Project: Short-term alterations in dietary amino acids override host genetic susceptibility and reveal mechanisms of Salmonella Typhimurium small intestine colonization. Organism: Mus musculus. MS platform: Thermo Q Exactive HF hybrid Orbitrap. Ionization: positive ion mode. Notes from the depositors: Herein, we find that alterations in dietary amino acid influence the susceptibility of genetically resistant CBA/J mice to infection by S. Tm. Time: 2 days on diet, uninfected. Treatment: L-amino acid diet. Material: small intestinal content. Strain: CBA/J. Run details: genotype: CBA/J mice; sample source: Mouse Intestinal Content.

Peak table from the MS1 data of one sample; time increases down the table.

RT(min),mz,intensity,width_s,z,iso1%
4.36,140.0369,2.8e5,4,-,-
4.36,269.0879,2.2e6,6,1,11
4.36,313.1252,3.4e5,6,1,14
4.37,273.0760,3.3e6,6,-,-
4.37,295.0581,3.0e6,8,1,10
4.37,291.0699,2.1e6,7,1,11
4.37,111.0552,1.8e6,4,-,-
4.37,563.1387,6.9e5,4,-,-
4.37,317.1135,5.4e5,6,1,11
4.37,526.3138,4.8e5,6,1,30
4.37,545.1449,4.4e5,5,1,24
4.37,318.1339,3.7e5,6,-,-
4.37,541.1568,6.9e5,5,1,19
4.37,567.1268,5.2e5,5,1,23
4.38,274.0794,3.7e5,7,-,-
4.40,332.1244,1.7e6,5,1,12
4.40,111.0552,1.6e6,2,-,-
4.40,328.1362,1.1e6,5,-,-
4.41,494.8114,4.0e5,1,-,-
4.42,137.0459,3.2e6,3,-,-
4.42,102.1278,6.0e5,32,-,-
4.46,494.8116,5.4e5,1,1,14
4.46,316.2230,5.2e5,6,1,17
4.47,572.2523,6.4e5,8,1,29
4.47,141.0339,2.1e6,2,-,-
4.47,401.2757,4.3e5,6,1,21
4.49,494.8117,4.2e5,1,-,-
4.49,152.0568,9.6e5,1,-,-
4.49,229.1548,2.5e6,2,-,-
4.49,111.0552,2.3e6,6,-,-
4.50,568.2913,6.8e5,6,1,31
4.50,302.2073,4.2e5,7,1,15
4.50,556.3479,4.0e5,2,1,30
4.50,590.2729,3.2e5,5,1,27
4.51,268.1039,1.0e6,6,1,10
4.52,152.0567,2.6e6,2,1,5
4.52,230.1580,3.4e5,6,1,5
4.52,528.2995,3.1e5,7,-,-
4.53,563.3360,3.0e6,8,1,30
4.53,229.1547,2.9e6,3,-,-
4.53,546.3094,2.6e6,8,1,29
4.53,302.1498,5.1e5,6,1,19
4.54,111.0552,2.3e6,4,-,-
4.55,120.1019,1.1e6,8,1,6
4.57,711.0695,9.2e5,9,-,-
4.58,362.2171,1.2e6,7,1,17
4.58,713.0665,1.1e6,9,-,-
4.58,715.0635,8.2e5,9,-,-
4.58,709.0724,4.5e5,8,1,15
4.58,717.0606,4.5e5,8,-,-
4.58,575.2611,2.7e5,11,1,27
4.59,494.8117,9.8e5,1,-,-
4.59,172.0968,4.1e5,3,1,9
4.59,246.1336,5.7e5,14,-,-
4.60,172.0969,4.5e5,4,1,9
4.61,532.2939,1.1e6,9,1,28
4.61,700.3859,2.9e5,7,1,30
4.62,549.3204,1.2e6,8,-,-
4.63,597.2874,1.5e6,8,1,30
4.64,111.0552,2.7e6,1,-,-
4.64,217.0973,4.2e5,7,1,12
4.64,550.3238,3.5e5,8,-,-
4.64,190.0711,6.5e5,5,-,-
4.64,602.3533,4.4e5,5,-,-
4.64,130.0499,4.2e5,5,1,6
4.65,137.0710,8.0e5,1,-,-
4.66,214.0710,5.7e5,7,1,11
4.66,473.2970,2.8e5,5,1,24
4.66,332.2178,3.6e5,6,1,16
4.67,391.2073,8.3e5,4,1,18
4.67,360.2015,4.1e5,7,1,21
4.67,111.0552,3.0e6,3,-,-
4.68,137.0710,2.6e6,2,-,-
4.68,333.2018,5.5e5,6,1,16
4.68,129.0658,4.3e5,44,1,6
4.69,111.0552,2.9e6,6,1,6
4.70,111.0552,2.8e6,2,1,6
4.70,204.1231,1.2e6,1,-,-
4.70,373.2444,3.1e5,8,1,18
4.71,494.8115,4.9e5,1,1,11
4.73,74.0964,3.4e6,1,-,-
4.74,494.8115,4.5e5,1,-,-
4.75,146.0924,2.1e6,1,-,-
4.75,170.9699,2.9e5,2,-,-
4.76,188.0706,6.1e5,1,-,-
4.77,138.0744,4.3e5,2,-,-
4.77,205.1264,9.6e5,6,1,5
4.77,205.0972,2.8e6,1,-,-
4.77,188.0707,2.0e6,1,-,-
4.77,170.9699,3.6e5,2,-,-
4.81,166.0863,3.2e6,1,-,-
4.81,120.0807,1.6e6,1,-,-
4.82,179.1179,6.0e5,2,-,-
4.82,748.4234,4.2e5,7,1,42
4.83,463.2581,5.2e5,6,1,22
4.83,174.1365,2.5e6,1,-,-
4.83,227.0790,1.7e6,2,-,-
4.84,128.1309,1.0e6,1,-,-
4.84,102.1278,5.7e5,5,-,-
4.84,141.0339,2.9e5,6,-,-
